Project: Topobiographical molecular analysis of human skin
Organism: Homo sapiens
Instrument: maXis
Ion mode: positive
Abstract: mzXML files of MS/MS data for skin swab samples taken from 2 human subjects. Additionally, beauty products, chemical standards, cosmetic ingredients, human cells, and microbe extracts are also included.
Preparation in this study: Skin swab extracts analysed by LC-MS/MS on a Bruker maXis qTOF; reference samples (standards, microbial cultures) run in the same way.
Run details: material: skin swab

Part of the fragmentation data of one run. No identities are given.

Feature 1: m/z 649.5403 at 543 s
mass = [151.096, 194.853, 227.131, 233.174, 250.159, 280.186, 287.196, 309.203, 337.105, 338.100, 346.338, 347.285, 370.797, 405.777, 475.362, 482.810, 568.870, 626.967, 641.003, 641.998, 645.954, 646.453, 646.954, 647.451, 647.539]
height = [15, 15, 15, 22, 15, 17, 15, 15, 100, 24, 16, 16, 17, 18, 17, 15, 17, 23, 22, 22, 78, 61, 43, 73, 19]

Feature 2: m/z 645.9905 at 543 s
mass = [115.111, 117.092, 119.086, 173.154, 174.157, 175.134, 212.089, 280.191, 297.280, 320.224, 474.925, 501.321, 561.334, 563.817, 636.953, 637.439, 638.453, 640.988, 641.947, 642.445, 642.970, 643.437, 643.479]
height = [31, 47, 30, 99, 34, 63, 30, 36, 31, 34, 33, 30, 46, 30, 31, 33, 31, 81, 49, 100, 37, 31, 53]

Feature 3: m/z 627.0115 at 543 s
mass = [115.112, 116.116, 117.091, 173.154, 174.157, 175.132, 214.154, 231.196, 233.174, 241.198, 243.178, 251.185, 269.719, 270.223, 272.198, 289.236, 291.216, 298.740, 299.242, 301.219, 308.246, 327.761, 328.263, 330.240, 347.278, 356.780, 385.803, 405.320]
height = [42, 6, 20, 100, 12, 22, 13, 52, 26, 10, 13, 10, 47, 11, 13, 16, 13, 33, 24, 18, 11, 27, 8, 13, 9, 14, 11, 10]

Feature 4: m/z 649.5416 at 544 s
mass = [115.111, 117.089, 118.090, 157.121, 173.156, 175.137, 231.197, 233.179, 234.177, 261.109, 280.185, 309.238, 337.104, 338.106, 587.186, 611.423, 637.434, 637.932, 638.442, 640.991, 641.490, 641.991, 645.951, 646.451, 646.957, 647.220, 647.461, 647.960]
height = [8, 13, 8, 8, 24, 15, 19, 11, 8, 8, 8, 8, 34, 10, 8, 8, 8, 8, 10, 28, 30, 9, 65, 100, 54, 8, 52, 22]

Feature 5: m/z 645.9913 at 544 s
mass = [101.058, 173.155, 189.094, 231.196, 244.152, 257.236, 266.129, 272.189, 292.222, 309.205, 337.104, 405.228, 503.282, 503.313, 581.913, 596.487, 611.920, 627.002, 637.436, 637.941, 640.993, 641.495, 641.944, 642.454, 642.946]
height = [30, 61, 27, 80, 29, 26, 29, 27, 29, 30, 57, 38, 27, 31, 32, 29, 31, 32, 50, 58, 45, 29, 38, 100, 45]

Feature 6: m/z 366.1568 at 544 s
mass = [191.912, 194.951, 195.128, 243.098, 364.098]
height = [100, 100, 95, 100, 95]

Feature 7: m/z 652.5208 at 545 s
mass = [115.111, 117.090, 173.152, 231.197, 337.107, 338.109, 626.987, 627.485, 629.452, 640.984, 641.492, 648.931, 649.435, 649.506, 649.930, 650.004, 650.441, 650.507, 651.008]
height = [7, 4, 12, 6, 7, 5, 7, 6, 4, 4, 6, 20, 15, 100, 9, 57, 7, 47, 15]

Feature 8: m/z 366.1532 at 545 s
mass = [125.938, 134.087, 164.877, 243.094, 319.282, 345.225]
height = [59, 65, 59, 94, 100, 56]

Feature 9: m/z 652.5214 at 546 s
mass = [115.110, 173.153, 231.195, 337.101, 626.971, 640.990, 641.492, 641.992, 642.496, 648.933, 649.432, 649.505, 649.934, 650.007, 650.508, 650.934, 651.010]
height = [4, 5, 5, 7, 13, 9, 6, 5, 4, 16, 18, 100, 7, 74, 49, 4, 16]

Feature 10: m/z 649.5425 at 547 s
mass = [115.111, 173.152, 175.136, 231.196, 233.178, 269.727, 289.245, 337.103, 349.274, 458.888, 464.267, 626.960, 627.955, 637.446, 637.935, 638.437, 638.935, 640.992, 641.496, 641.999, 645.955, 646.454, 646.958, 647.457, 647.960]
height = [22, 24, 5, 10, 6, 6, 6, 25, 6, 5, 7, 8, 6, 8, 9, 10, 7, 20, 7, 12, 83, 100, 78, 48, 16]

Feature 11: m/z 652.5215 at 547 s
mass = [115.112, 117.091, 173.153, 231.196, 337.103, 338.106, 463.371, 626.981, 640.988, 641.493, 641.998, 648.928, 649.025, 649.428, 649.503, 649.936, 650.006, 650.445, 650.505, 651.010]
height = [4, 7, 6, 6, 6, 5, 4, 5, 5, 5, 4, 17, 4, 13, 100, 12, 93, 5, 34, 17]

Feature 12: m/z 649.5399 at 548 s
mass = [115.112, 117.092, 173.153, 175.132, 231.197, 233.175, 251.168, 337.105, 338.105, 379.806, 405.317, 501.308, 626.989, 627.475, 637.434, 637.937, 638.427, 639.437, 640.992, 641.485, 641.999, 645.954, 646.455, 646.661, 646.954, 647.460, 647.917, 647.957]
height = [16, 13, 32, 8, 12, 14, 17, 28, 10, 8, 8, 8, 10, 10, 17, 14, 9, 11, 27, 14, 14, 76, 100, 9, 84, 57, 13, 23]

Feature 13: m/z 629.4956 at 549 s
mass = [115.112, 117.092, 173.154, 174.157, 175.133, 185.134, 214.154, 231.196, 233.175, 243.175, 269.718, 270.220, 272.198, 289.238, 298.742, 299.745, 301.218, 327.760, 328.261, 330.239, 347.279, 356.782, 385.803, 394.807, 487.328, 626.976, 627.479, 627.979]
height = [32, 20, 100, 19, 25, 8, 16, 35, 32, 10, 35, 18, 29, 11, 27, 9, 18, 18, 9, 10, 9, 12, 9, 9, 9, 87, 85, 55]

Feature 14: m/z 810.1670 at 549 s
mass = [115.080, 115.111, 117.094, 173.153, 175.130, 177.136, 185.134, 227.198, 231.193, 232.201, 280.234, 283.266, 309.276, 349.259, 365.148, 366.130, 429.408, 450.879, 501.348, 510.816, 636.812, 640.440, 640.948, 641.935, 724.906, 802.718, 807.699, 808.643]
height = [26, 50, 54, 100, 26, 30, 34, 34, 43, 28, 26, 51, 28, 28, 55, 28, 26, 28, 29, 26, 32, 28, 62, 26, 28, 33, 30, 54]

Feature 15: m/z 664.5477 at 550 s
mass = [115.113, 117.116, 157.118, 173.154, 199.168, 231.193, 234.180, 239.203, 261.723, 272.192, 283.224, 303.226, 362.896, 414.858, 421.232, 451.660, 510.880, 570.403, 598.952, 629.484, 656.000, 656.496, 657.004, 658.018, 658.474, 661.450, 662.152, 662.546]
height = [62, 24, 25, 61, 59, 26, 27, 26, 32, 25, 26, 24, 24, 25, 28, 27, 25, 28, 25, 25, 100, 61, 41, 30, 25, 25, 30, 27]

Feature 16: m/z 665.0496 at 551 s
mass = [101.058, 115.112, 117.090, 132.075, 173.152, 175.133, 231.189, 233.177, 291.224, 309.266, 311.295, 327.761, 356.783, 357.294, 371.234, 385.839, 387.270, 576.884, 625.873, 655.130, 655.991, 656.502, 656.997, 657.504, 659.779, 662.542, 663.166, 663.472]
height = [29, 47, 66, 37, 92, 87, 55, 46, 45, 29, 29, 43, 30, 33, 31, 28, 31, 31, 31, 31, 100, 74, 37, 33, 30, 30, 51, 69]

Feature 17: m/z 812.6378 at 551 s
mass = [115.074, 115.113, 117.090, 118.090, 173.151, 175.133, 214.147, 231.192, 232.196, 233.177, 234.169, 270.224, 298.735, 303.902, 327.250, 327.770, 337.102, 347.276, 365.143, 366.294, 549.385, 579.992, 767.072, 809.613, 810.117, 810.538, 810.619, 811.119]
height = [9, 15, 25, 6, 26, 12, 6, 13, 10, 8, 6, 6, 6, 6, 6, 7, 7, 5, 7, 7, 6, 6, 6, 100, 95, 5, 79, 28]

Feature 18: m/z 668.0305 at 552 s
mass = [115.111, 117.088, 173.154, 231.195, 233.174, 272.707, 309.203, 332.156, 337.109, 371.237, 422.355, 531.920, 622.425, 656.001, 656.498, 657.015, 657.517, 658.471, 659.480, 664.380, 664.511, 664.712, 665.012, 665.513, 666.019, 666.515]
height = [26, 8, 17, 7, 7, 4, 4, 4, 5, 4, 5, 5, 4, 11, 22, 18, 6, 4, 6, 5, 100, 5, 90, 57, 27, 10]

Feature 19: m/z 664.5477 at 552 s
mass = [115.073, 115.112, 117.092, 159.135, 173.153, 175.132, 203.166, 231.193, 233.173, 269.721, 270.222, 289.239, 291.222, 298.742, 327.764, 356.783, 357.280, 371.238, 488.328, 655.998, 656.499, 657.000, 658.474, 658.971, 659.475, 661.970, 662.600, 662.774]
height = [17, 42, 44, 13, 65, 19, 13, 32, 33, 21, 13, 17, 11, 12, 20, 14, 19, 12, 12, 100, 82, 40, 22, 26, 12, 14, 11, 12]

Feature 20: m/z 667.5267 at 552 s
mass = [115.111, 173.154, 175.134, 298.740, 429.283, 655.996, 656.498, 664.511, 665.012, 665.514, 666.015]
height = [11, 14, 7, 5, 4, 10, 14, 92, 100, 45, 22]

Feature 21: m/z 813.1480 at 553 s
mass = [115.078, 117.091, 171.105, 173.153, 174.158, 197.116, 231.194, 232.208, 233.177, 233.208, 291.216, 298.741, 313.198, 365.139, 369.262, 487.312, 677.489, 801.589, 804.589, 809.529, 809.613, 810.115, 810.272, 810.618, 810.735, 810.983, 811.119, 811.618]
height = [6, 9, 7, 27, 11, 6, 7, 9, 9, 6, 7, 10, 11, 6, 7, 8, 7, 9, 8, 8, 85, 100, 6, 86, 8, 6, 44, 24]

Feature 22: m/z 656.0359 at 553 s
mass = [115.112, 159.137, 173.154, 174.155, 175.135, 215.162, 217.181, 231.196, 233.174, 243.179, 269.720, 270.223, 289.237, 298.741, 299.248, 327.759, 328.260, 337.266, 365.787, 385.804, 405.331, 405.360, 407.311, 414.834, 422.358, 554.424, 596.482, 653.511]
height = [55, 16, 100, 19, 23, 16, 25, 52, 37, 20, 36, 51, 19, 47, 19, 35, 16, 17, 16, 20, 19, 17, 16, 23, 20, 17, 17, 16]

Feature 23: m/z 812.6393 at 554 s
mass = [115.113, 116.117, 117.091, 145.125, 157.124, 173.153, 174.160, 175.130, 185.128, 211.247, 231.198, 233.172, 291.213, 327.769, 365.132, 476.304, 659.465, 801.112, 801.608, 802.100, 806.468, 809.109, 809.208, 809.614, 810.118, 810.617, 810.757, 811.117]
height = [14, 4, 15, 4, 6, 16, 7, 7, 4, 4, 9, 13, 8, 5, 5, 4, 5, 8, 8, 5, 5, 8, 5, 90, 100, 72, 6, 28]

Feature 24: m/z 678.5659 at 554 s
mass = [115.113, 173.152, 278.241, 337.106, 337.847, 354.851, 365.136, 366.139, 369.332, 400.301, 521.417, 558.608, 583.900, 584.376, 640.445, 641.457, 654.953, 666.958, 667.461, 668.967, 670.515, 670.974, 674.320, 674.978, 675.475, 675.982, 676.474, 676.658]
height = [9, 20, 9, 42, 10, 11, 100, 17, 10, 14, 9, 10, 9, 9, 11, 10, 10, 15, 15, 9, 9, 9, 9, 33, 37, 15, 14, 13]

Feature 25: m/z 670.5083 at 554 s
mass = [666.989, 667.492, 667.992, 668.493]
height = [78, 100, 41, 13]

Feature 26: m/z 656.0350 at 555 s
mass = [115.111, 117.092, 159.138, 173.154, 174.157, 175.133, 214.153, 231.196, 232.194, 233.175, 243.177, 269.720, 270.220, 272.199, 289.240, 298.740, 299.240, 301.221, 327.759, 328.261, 330.236, 330.736, 347.276, 356.781, 366.287, 385.799, 405.324, 463.360]
height = [25, 16, 9, 100, 10, 16, 11, 32, 9, 16, 16, 37, 22, 14, 15, 31, 15, 7, 21, 11, 16, 7, 9, 17, 8, 8, 8, 8]

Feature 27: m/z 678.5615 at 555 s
mass = [97.099, 115.110, 173.151, 175.097, 231.195, 233.170, 234.181, 283.258, 337.104, 338.105, 339.113, 365.135, 366.132, 466.801, 508.415, 607.394, 643.402, 655.999, 663.445, 666.463, 666.967, 668.067, 674.977, 675.482, 675.844, 675.972, 676.469, 676.654]
height = [14, 14, 19, 15, 22, 19, 14, 16, 72, 19, 14, 78, 27, 17, 14, 22, 15, 15, 17, 28, 19, 14, 80, 100, 27, 85, 48, 31]

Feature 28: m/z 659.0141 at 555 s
mass = [115.111, 117.091, 173.154, 174.155, 175.134, 214.154, 231.197, 233.175, 243.177, 269.718, 270.218, 272.197, 289.235, 298.740, 299.242, 301.219, 327.763, 328.262, 347.281, 348.287, 356.780, 385.804, 414.824, 598.457, 655.997, 656.498, 657.002, 657.508]
height = [24, 18, 71, 17, 12, 17, 27, 28, 14, 30, 13, 11, 17, 9, 17, 11, 9, 8, 9, 9, 13, 10, 11, 8, 100, 81, 64, 23]

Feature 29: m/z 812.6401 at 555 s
mass = [101.096, 115.111, 116.115, 117.089, 159.140, 173.154, 175.133, 231.194, 233.172, 283.262, 371.239, 405.316, 429.284, 543.389, 669.960, 801.597, 809.614, 810.116, 810.619, 811.116]
height = [4, 18, 5, 19, 4, 34, 9, 11, 10, 4, 7, 4, 5, 6, 4, 5, 100, 97, 94, 30]

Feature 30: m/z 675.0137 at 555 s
mass = [115.076, 173.152, 215.123, 269.718, 283.268, 337.105, 338.103, 347.182, 365.132, 366.168, 397.248, 409.309, 505.387, 575.358, 640.953, 666.466, 666.942, 666.984, 670.464, 670.513, 670.965, 671.470, 671.534, 671.982, 672.012, 672.476, 673.014]
height = [42, 58, 25, 27, 34, 62, 38, 42, 100, 27, 26, 26, 29, 26, 26, 89, 28, 27, 33, 26, 51, 83, 25, 42, 40, 44, 26]

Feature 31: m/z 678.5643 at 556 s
mass = [115.113, 134.093, 173.152, 251.167, 278.234, 278.290, 327.753, 337.106, 338.106, 365.133, 366.141, 561.341, 625.718, 667.455, 667.998, 670.014, 670.513, 671.009, 674.975, 675.474, 675.979, 676.114, 676.324, 676.477]
height = [10, 7, 17, 11, 7, 7, 12, 30, 8, 44, 8, 7, 7, 12, 7, 12, 12, 8, 57, 100, 67, 9, 9, 17]

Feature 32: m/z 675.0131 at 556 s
mass = [115.112, 117.090, 173.153, 174.154, 231.191, 269.261, 272.225, 310.088, 337.107, 365.133, 501.967, 624.485, 666.467, 666.965, 667.463, 670.004, 670.508, 670.969, 671.469, 671.965, 672.481, 673.431]
height = [39, 56, 44, 31, 32, 23, 22, 21, 28, 71, 25, 25, 25, 31, 40, 36, 23, 100, 81, 24, 41, 25]

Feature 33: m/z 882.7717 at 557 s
mass = [145.123, 146.124, 156.083, 217.179, 284.819, 289.236, 290.246, 291.219, 291.247, 348.249, 361.293, 383.172, 433.354, 505.409, 577.468, 650.514, 658.905, 658.981, 669.470, 669.960, 670.490, 671.241, 718.837, 793.647, 794.665, 815.053, 865.696, 866.702]
height = [100, 7, 6, 38, 6, 57, 15, 5, 7, 6, 38, 5, 22, 12, 24, 7, 7, 7, 8, 9, 6, 5, 7, 9, 6, 5, 23, 15]

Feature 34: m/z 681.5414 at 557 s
mass = [115.114, 117.091, 173.151, 175.130, 231.197, 337.100, 338.110, 365.132, 366.137, 656.496, 670.014, 677.957, 678.448, 678.526, 678.953, 679.026, 679.458, 679.530, 680.024]
height = [5, 7, 14, 5, 6, 9, 5, 15, 11, 4, 5, 14, 18, 100, 5, 79, 5, 61, 21]

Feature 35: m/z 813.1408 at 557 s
mass = [115.112, 117.090, 159.136, 173.153, 231.194, 232.201, 234.175, 289.240, 365.137, 385.800, 482.371, 487.324, 669.466, 669.972, 670.461, 809.616, 810.020, 810.116, 810.493, 810.618, 810.882, 811.122, 811.620]
height = [17, 6, 4, 18, 8, 5, 5, 5, 5, 5, 4, 4, 4, 10, 4, 74, 5, 100, 7, 84, 5, 27, 13]

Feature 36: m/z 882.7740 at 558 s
mass = [128.111, 133.105, 145.123, 146.125, 217.181, 218.181, 219.180, 233.172, 289.237, 290.240, 308.193, 361.295, 362.295, 433.356, 434.358, 505.406, 506.410, 577.466, 578.471, 649.526, 669.472, 669.961, 721.568, 793.647, 865.696, 866.704, 867.699, 880.302]
height = [4, 4, 100, 15, 34, 7, 4, 5, 68, 24, 4, 23, 9, 20, 11, 18, 12, 14, 8, 6, 6, 8, 5, 10, 29, 13, 12, 4]

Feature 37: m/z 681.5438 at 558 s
mass = [115.112, 173.154, 231.196, 233.175, 337.105, 365.136, 366.137, 655.997, 658.473, 670.013, 670.516, 677.459, 677.952, 678.455, 678.525, 678.958, 679.027, 679.454, 679.527, 680.028]
height = [5, 10, 6, 5, 8, 19, 11, 5, 4, 8, 8, 7, 23, 15, 92, 6, 100, 4, 52, 20]

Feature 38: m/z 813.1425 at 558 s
mass = [115.111, 117.090, 173.153, 175.131, 185.136, 231.192, 232.201, 233.175, 247.188, 283.258, 292.208, 311.221, 369.253, 656.483, 659.982, 669.966, 675.475, 679.467, 801.106, 801.600, 802.096, 809.027, 809.615, 810.009, 810.115, 810.614, 811.121, 811.616]
height = [13, 5, 20, 8, 4, 12, 5, 7, 4, 6, 4, 8, 5, 5, 4, 6, 4, 5, 5, 7, 5, 5, 87, 4, 100, 68, 21, 13]

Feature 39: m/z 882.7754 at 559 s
mass = [125.091, 145.122, 146.127, 217.180, 218.182, 265.257, 289.239, 290.238, 361.298, 362.306, 433.353, 434.355, 505.411, 506.416, 520.378, 577.463, 625.738, 649.524, 669.373, 669.461, 669.961, 670.471, 722.602, 865.697, 866.690, 867.701, 879.701, 880.587]
height = [7, 100, 13, 28, 20, 7, 64, 10, 24, 14, 23, 13, 13, 11, 7, 7, 7, 10, 7, 34, 8, 9, 10, 19, 24, 7, 7, 7]

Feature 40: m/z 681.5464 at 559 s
mass = [173.153, 337.103, 365.138, 656.004, 670.012, 670.514, 677.445, 677.954, 678.455, 678.526, 678.959, 679.028, 679.451, 679.531, 680.030]
height = [6, 7, 20, 4, 6, 8, 6, 16, 17, 100, 6, 76, 5, 32, 12]

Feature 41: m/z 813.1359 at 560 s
mass = [115.112, 116.115, 117.090, 173.154, 174.155, 175.132, 231.194, 233.178, 289.237, 669.465, 801.601, 808.925, 809.613, 810.116, 810.618, 811.120, 811.620]
height = [15, 4, 8, 19, 6, 7, 8, 6, 6, 5, 6, 5, 85, 100, 67, 26, 18]

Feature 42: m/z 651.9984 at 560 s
mass = [115.112, 117.092, 173.153, 175.135, 231.197, 233.174, 249.206, 269.719, 289.239, 291.218, 298.740, 299.245, 307.258, 309.228, 327.758, 328.266, 337.104, 356.780, 357.279, 365.289, 385.813, 405.321, 414.822, 423.827, 556.434, 649.485, 649.986, 650.490]
height = [33, 20, 100, 28, 58, 35, 13, 49, 20, 10, 36, 12, 10, 12, 17, 12, 24, 31, 16, 10, 11, 19, 10, 10, 10, 55, 21, 23]

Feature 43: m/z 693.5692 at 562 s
mass = [101.094, 115.072, 117.091, 125.098, 125.131, 133.087, 173.153, 175.128, 213.141, 221.077, 221.157, 243.174, 256.232, 270.711, 292.298, 347.281, 385.800, 473.141, 527.399, 593.194, 616.393, 685.520, 690.262, 690.490, 691.260, 691.450, 691.536, 691.982]
height = [48, 48, 69, 46, 42, 42, 100, 67, 44, 40, 52, 52, 46, 40, 69, 44, 52, 42, 54, 52, 42, 63, 42, 48, 46, 71, 58, 75]

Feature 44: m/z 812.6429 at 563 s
mass = [115.112, 117.091, 173.155, 231.196, 365.133, 371.235, 801.605, 802.109, 808.944, 809.616, 810.116, 810.520, 810.618, 811.118]
height = [12, 9, 24, 7, 15, 4, 6, 5, 4, 76, 100, 4, 58, 25]

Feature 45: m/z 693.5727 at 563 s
mass = [104.115, 115.114, 117.089, 157.121, 173.155, 175.136, 233.173, 265.966, 330.187, 330.744, 348.290, 450.325, 520.917, 621.413, 674.443, 676.660, 685.026, 685.517, 686.024, 686.525, 687.493, 687.992, 689.949, 690.523, 691.011, 691.455]
height = [24, 26, 41, 34, 100, 55, 36, 25, 26, 24, 24, 25, 30, 24, 24, 27, 68, 38, 36, 30, 46, 24, 43, 63, 28, 38]

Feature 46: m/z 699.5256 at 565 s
mass = [115.113, 117.090, 173.155, 214.158, 243.177, 337.103, 485.354, 687.496, 687.999, 695.470, 696.012, 696.511, 697.012, 697.514, 698.017]
height = [6, 5, 7, 6, 6, 6, 4, 6, 10, 4, 71, 100, 70, 28, 12]

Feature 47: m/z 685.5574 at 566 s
mass = [115.112, 117.089, 118.092, 173.152, 174.154, 175.149, 231.194, 233.179, 242.198, 261.706, 269.721, 270.219, 278.722, 279.715, 291.215, 298.741, 301.221, 307.743, 308.242, 327.746, 327.771, 359.755, 415.322, 426.208, 475.861, 681.910, 683.497, 683.831]
height = [100, 48, 30, 93, 40, 21, 53, 49, 21, 21, 43, 28, 20, 23, 29, 61, 33, 21, 33, 21, 30, 20, 26, 34, 22, 24, 22, 36]

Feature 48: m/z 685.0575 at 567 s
mass = [115.112, 117.091, 173.153, 174.157, 175.131, 231.194, 232.202, 233.176, 241.197, 250.204, 269.720, 270.219, 272.196, 289.238, 291.214, 298.738, 301.215, 301.720, 327.763, 328.260, 330.245, 347.279, 356.786, 385.804, 386.310, 424.331, 429.286, 683.498]
height = [74, 52, 100, 22, 13, 36, 12, 27, 17, 16, 36, 42, 22, 25, 21, 41, 26, 14, 31, 12, 22, 22, 16, 14, 17, 15, 14, 15]

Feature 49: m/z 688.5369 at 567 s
mass = [115.111, 117.090, 159.137, 173.153, 174.158, 175.133, 215.163, 231.196, 233.174, 243.176, 251.186, 269.718, 270.221, 289.237, 291.213, 298.743, 301.220, 307.750, 319.243, 347.278, 348.274, 405.319, 445.305, 463.363, 541.388, 654.512, 685.018, 685.518]
height = [24, 25, 8, 100, 19, 20, 7, 35, 30, 10, 7, 32, 9, 23, 15, 28, 7, 7, 6, 12, 7, 14, 6, 8, 6, 8, 21, 12]

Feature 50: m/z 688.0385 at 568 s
mass = [115.112, 117.090, 173.153, 174.157, 175.135, 231.196, 233.174, 243.174, 269.719, 270.218, 272.199, 289.237, 291.215, 298.737, 299.242, 308.244, 327.762, 328.263, 330.239, 330.741, 347.278, 359.258, 385.795, 414.822, 685.018, 685.522, 686.016, 686.523]
height = [44, 20, 59, 12, 7, 44, 21, 13, 27, 10, 12, 24, 9, 38, 8, 9, 16, 14, 9, 11, 13, 6, 8, 8, 100, 67, 53, 18]

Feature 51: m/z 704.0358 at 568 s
mass = [115.111, 117.091, 147.103, 173.155, 204.165, 233.177, 252.156, 271.131, 289.242, 296.256, 300.735, 309.280, 311.332, 365.138, 365.985, 366.142, 544.948, 648.110, 660.248, 695.479, 696.472, 697.826, 699.837, 699.988, 700.496, 701.008, 701.556, 702.184]
height = [24, 28, 14, 26, 15, 22, 14, 15, 14, 16, 14, 14, 15, 100, 14, 16, 15, 16, 17, 17, 17, 15, 18, 64, 59, 32, 26, 14]
